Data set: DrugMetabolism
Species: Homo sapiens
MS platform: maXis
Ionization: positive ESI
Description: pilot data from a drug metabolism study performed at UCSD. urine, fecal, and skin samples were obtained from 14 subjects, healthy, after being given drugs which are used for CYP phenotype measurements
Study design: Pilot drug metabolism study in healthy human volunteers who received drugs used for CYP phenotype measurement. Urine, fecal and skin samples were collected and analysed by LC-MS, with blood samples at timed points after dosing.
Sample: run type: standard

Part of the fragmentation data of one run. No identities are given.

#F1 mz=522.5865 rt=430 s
107.967 54
138.908 89
181.089 57
187.010 59
200.950 59
216.918 56
241.904 62
242.846 92
256.824 62
315.187 64
376.158 54
496.828 59
507.420 100
514.964 56

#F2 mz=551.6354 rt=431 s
140.906 4
156.996 4
212.081 4
290.968 4
298.342 6
299.354 4
363.845 4
408.963 5
417.816 4
437.193 4
460.280 4
548.605 6
549.618 6
551.634 100

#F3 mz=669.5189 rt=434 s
179.007 7
213.011 4
274.879 4
300.963 5
312.306 5
339.227 11
415.224 5
497.987 4
499.805 4
507.420 15
666.629 9
667.509 4
667.650 5
669.525 100

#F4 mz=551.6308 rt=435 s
80.946 8
144.996 5
158.969 6
175.033 5
196.864 5
239.033 5
332.901 5
363.217 5
382.236 5
387.062 5
467.271 5
501.162 6
549.372 9
551.631 100

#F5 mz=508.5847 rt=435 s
80.947 2
150.933 1
155.037 2
158.964 2
186.948 2
193.184 2
206.001 1
222.991 2
231.092 2
263.847 2
330.068 1
434.122 1
481.052 2
508.583 100

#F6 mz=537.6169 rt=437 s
195.100 2
216.922 2
256.819 2
282.270 3
284.332 4
299.332 2
349.193 2
381.814 2
426.788 2
489.806 3
490.813 2
534.593 9
535.607 4
537.616 100

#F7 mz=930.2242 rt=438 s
206.895 14
252.966 12
268.966 16
356.055 14
365.018 12
572.935 15
602.722 12
653.775 18
694.912 12
712.686 12
754.647 14
761.531 12
928.104 14
930.221 100

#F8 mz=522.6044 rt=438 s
161.979 3
188.054 3
196.856 3
230.888 3
330.841 3
342.777 3
457.301 3
463.310 3
479.817 3
495.840 3
496.836 5
497.836 4
507.408 3
522.598 100

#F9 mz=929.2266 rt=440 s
95.084 5
174.995 6
223.071 10
256.979 5
286.022 5
299.071 5
328.731 5
359.033 5
372.116 5
373.102 10
429.089 7
447.112 7
927.639 7
929.228 100

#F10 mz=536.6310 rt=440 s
80.947 45
90.978 21
208.898 26
226.943 19
282.283 72
284.332 85
285.848 17
370.752 19
393.876 22
409.792 17
426.814 25
489.802 54
534.361 18
534.600 100

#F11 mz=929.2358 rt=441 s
206.896 15
216.922 15
233.919 10
268.003 9
282.063 9
299.064 10
301.706 10
342.888 9
355.068 25
371.103 21
374.088 10
429.088 11
927.418 15
929.225 100

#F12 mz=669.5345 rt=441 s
198.999 8
233.152 10
311.309 11
339.228 35
340.236 14
507.421 37
509.418 25
583.410 10
652.516 9
653.494 9
655.487 9
667.400 9
667.510 8
669.525 100

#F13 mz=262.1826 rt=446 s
80.948 8
90.979 8
136.122 7
138.101 9
161.096 8
164.125 8
188.117 4
193.875 4
222.983 7
236.089 8
237.970 11
262.184 100

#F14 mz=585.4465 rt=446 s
106.955 39
132.989 34
203.917 44
204.972 31
216.931 39
225.878 36
226.954 100
242.854 32
283.961 67
287.817 33
362.928 43
389.822 32
448.936 36
585.452 48

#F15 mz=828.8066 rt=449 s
158.971 11
216.923 31
218.925 16
226.952 100
289.914 10
293.898 11
305.910 13
352.874 10
420.879 19
488.870 14
556.860 22
624.851 20
692.826 17
825.641 19

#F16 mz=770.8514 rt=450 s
158.964 39
216.928 12
226.954 100
228.954 15
251.947 13
296.891 11
318.092 14
362.936 35
390.790 11
430.918 55
498.905 51
566.880 28
570.934 11
723.747 14

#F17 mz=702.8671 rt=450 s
158.964 22
223.912 6
226.952 100
231.136 7
243.939 6
294.941 5
317.805 5
362.920 10
363.945 11
430.911 25
495.860 5
566.891 13
645.005 6
653.956 5

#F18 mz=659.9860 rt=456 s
150.935 8
160.965 11
162.918 8
248.827 9
386.737 12
494.184 9
531.243 13
537.408 11
545.710 9
558.302 12
591.841 10
596.762 9
651.271 12
659.991 100
